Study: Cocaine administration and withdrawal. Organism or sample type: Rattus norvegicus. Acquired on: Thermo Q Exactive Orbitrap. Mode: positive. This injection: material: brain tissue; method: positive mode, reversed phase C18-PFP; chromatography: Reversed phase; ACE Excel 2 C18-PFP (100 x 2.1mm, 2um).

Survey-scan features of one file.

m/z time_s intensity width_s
444.0 154 6.2e4 5
217.2 154 5.5e4 4
110.2 154 5.1e4 3
603.9 154 4.8e4 2
796.8 154 4.3e4 2
614.9 154 4.3e4 2
817.4 154 3.9e4 3
216.2 154 3.6e4 4
413.2 154 3.5e4 2
727.1 154 2.8e4 3
653.1 154 7.3e4 1
721.1 154 5.0e4 6
244.9 154 3.9e4 3
393.3 154 3.7e4 2
651.7 154 3.5e4 5
658.2 154 3.5e4 4
760.1 154 3.4e4 6
761.1 154 3.3e4 2
423.1 154 3.3e4 2
456.2 154 3.2e4 5
835.5 154 3.0e4 3
564.0 154 3.0e4 6
777.3 154 3.0e4 6
531.5 155 1.2e5 5
399.1 155 1.2e5 2
584.9 155 9.7e4 4
481.4 155 8.2e4 5
481.0 155 7.9e4 4
541.5 155 4.1e4 3
104.3 155 3.7e4 30
800.4 155 3.0e4 4
318.8 155 2.9e4 3
432.5 155 1.2e5 2
648.0 155 9.2e4 2
612.0 155 5.5e4 3
586.3 155 4.2e4 4
158.2 155 4.1e4 3
802.5 155 3.2e4 2
403.9 155 4.9e4 3
709.2 155 4.3e4 3
424.2 155 3.6e4 3
755.5 156 6.3e4 4
579.3 156 3.6e4 3
333.1 156 3.6e4 4
718.0 156 3.4e4 5
494.1 156 2.8e4 2
712.0 156 7.8e4 3
453.7 156 7.4e4 4
414.9 156 5.7e4 3
755.0 156 5.0e4 4
311.3 156 4.8e4 2
312.3 156 4.4e4 2
602.7 156 3.3e4 2
445.2 156 3.0e4 2
631.1 156 2.9e4 3
955.9 156 2.9e4 4
413.9 157 7.0e4 2
956.5 157 5.9e4 2
534.1 157 5.1e4 2
427.3 157 1.2e5 3
520.3 157 9.4e4 2
524.1 157 9.2e4 5
195.1 157 7.5e4 6
600.9 157 6.2e4 2
712.5 157 5.2e4 2
693.4 157 4.6e4 2
182.1 157 3.3e4 29
582.2 157 3.2e4 2
681.1 157 3.0e4 7
427.0 158 1.1e5 2
514.9 158 5.4e4 2
587.6 158 5.2e4 3
691.0 158 4.7e4 3
726.7 158 4.1e4 1
349.3 158 3.6e4 2
530.8 158 3.5e4 3
911.1 158 3.2e4 5
948.9 158 3.0e4 2
899.9 158 1.0e5 3
725.0 158 8.4e4 4
622.8 158 5.5e4 2
600.3 158 5.4e4 3
327.2 158 5.0e4 2
872.2 158 4.2e4 4
587.2 158 3.6e4 4
511.3 158 3.2e4 2
553.3 158 2.8e4 2
209.1 158 6.2e4 5
375.2 158 5.1e4 2
523.1 158 4.6e4 4
502.3 158 3.8e4 5
173.1 158 3.5e4 7
224.1 159 4.1e4 5
205.0 159 3.7e4 6
765.5 159 5.7e4 3
834.6 159 4.8e4 4
530.4 159 4.1e4 4
709.5 159 3.7e4 2
529.4 159 3.5e4 4
488.8 159 3.4e4 4
903.7 159 3.4e4 2
174.2 159 3.1e4 7
657.3 159 2.8e4 3
757.8 160 6.2e4 2
251.1 160 9.7e4 2
267.9 160 9.6e4 2
751.1 160 6.2e4 4
212.2 160 6.2e4 4
674.1 160 4.2e4 4
565.6 160 4.0e4 1
709.2 160 3.7e4 2
674.6 160 4.9e4 5
613.7 160 2.9e4 3
855.9 161 1.1e5 2
451.9 161 7.9e4 2
597.9 161 6.6e4 3
916.5 161 2.8e4 4
898.8 161 2.8e4 3
259.9 161 7.0e4 3
722.1 161 5.5e4 1
347.2 161 4.7e4 1
349.0 161 4.6e4 3
958.0 161 3.8e4 5
983.9 161 2.8e4 6
367.9 161 1.1e5 3
343.7 161 7.7e4 3
233.1 161 5.9e4 3
539.6 161 5.4e4 4
156.2 161 5.2e4 3
261.8 161 4.0e4 2
229.4 161 3.3e4 4
583.4 161 3.1e4 4
976.8 161 3.1e4 2
814.3 161 2.9e4 2
313.1 161 2.7e4 4
350.9 162 1.2e5 2
347.9 162 1.1e5 3
154.2 162 8.5e4 2
349.9 162 7.4e4 2
369.8 162 6.6e4 2
230.6 162 6.5e4 3
722.7 162 3.9e4 2
352.9 162 3.9e4 3
724.0 162 3.8e4 2
940.4 162 3.7e4 3
580.0 162 2.9e4 4
386.0 162 2.8e4 1
932.2 162 9.5e4 2
931.4 162 7.6e4 3
331.0 162 4.6e4 4
940.9 162 4.3e4 2
994.6 162 3.4e4 3
865.0 162 3.1e4 4
464.4 163 3.7e4 2
704.4 163 5.9e4 6
573.7 163 5.3e4 4
939.3 163 5.2e4 2
576.8 163 4.3e4 3
466.2 163 4.3e4 2
577.4 163 3.9e4 4
718.9 163 3.7e4 2
703.0 163 3.2e4 3
864.3 163 3.1e4 3
176.2 163 2.9e4 12
865.7 163 6.8e4 2
527.2 163 6.0e4 3
705.2 163 5.6e4 2
672.4 163 5.5e4 3
536.1 163 5.1e4 6
555.5 163 5.0e4 4
680.7 163 4.0e4 2
662.6 163 3.7e4 6
553.5 163 3.6e4 3
757.6 163 3.2e4 5
888.7 163 2.9e4 3
531.2 163 2.8e4 9
563.2 163 2.8e4 4
693.3 164 9.3e4 2
502.9 164 7.6e4 2
457.2 164 5.6e4 3
152.2 164 5.3e4 5
697.0 164 5.1e4 6
892.6 164 4.7e4 2
184.1 164 4.4e4 7
665.7 164 4.3e4 4
558.9 164 4.2e4 2
557.5 164 3.8e4 6
907.6 164 2.9e4 2
92.4 164 2.8e4 11
652.4 164 1.2e5 6
495.8 164 9.5e4 5
658.2 164 6.5e4 3
692.6 164 6.2e4 3
896.0 164 4.0e4 5
339.3 164 3.2e4 3
544.2 164 3.2e4 4
713.5 164 2.8e4 2
836.9 165 9.2e4 4
815.2 165 7.9e4 2
562.0 165 5.4e4 4
